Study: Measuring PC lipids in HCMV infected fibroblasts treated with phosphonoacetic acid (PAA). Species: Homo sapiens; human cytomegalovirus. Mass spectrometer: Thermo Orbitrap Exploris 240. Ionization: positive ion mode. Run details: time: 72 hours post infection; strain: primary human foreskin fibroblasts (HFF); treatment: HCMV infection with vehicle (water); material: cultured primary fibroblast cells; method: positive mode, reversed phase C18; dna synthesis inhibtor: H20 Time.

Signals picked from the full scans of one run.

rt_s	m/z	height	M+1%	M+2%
1287	556.441	6.3e4	-	-
1288	470.812	2.6e5	-	-
1288	479.894	1.3e5	-	-
1288	581.830	1.2e5	-	-
1288	283.263	1.1e5	-	-
1288	496.420	9.1e4	-	-
1289	236.173	6.8e4	-	-
1289	468.389	6.5e4	-	-
1292	511.847	2.4e5	-	-
1292	297.219	2.4e5	-	-
1293	471.796	1.4e5	-	-
1293	872.651	8.1e4	-	-
1293	577.421	7.9e4	-	-
1293	626.282	7.5e4	-	-
1294	610.624	8.2e4	-	-
1294	545.439	7.4e4	-	-
1294	394.346	6.8e4	-	-
1294	515.847	6.1e4	-	-
1295	298.211	8.7e4	-	-
1295	422.327	8.1e4	-	-
1295	540.447	7.1e4	-	-
1296	589.760	1.3e5	-	-
1296	216.196	1.1e5	-	-
1296	240.232	1.0e5	-	-
1296	820.521	8.4e4	-	-
1296	677.390	6.6e4	-	-
1296	657.747	6.5e4	-	-
1297	712.486	1.1e5	-	-
1297	422.839	1.1e5	-	-
1297	274.274	1.1e5	-	-
1297	906.259	1.0e5	-	-
1297	559.494	9.9e4	-	-
1297	908.258	9.4e4	-	-
1297	223.180	7.7e4	-	-
1297	393.066	7.4e4	-	-
1297	762.218	6.6e4	-	-
1297	468.843	6.5e4	-	-
1298	363.790	1.0e5	-	-
1298	738.549	8.0e4	-	-
1298	468.816	7.0e4	-	-
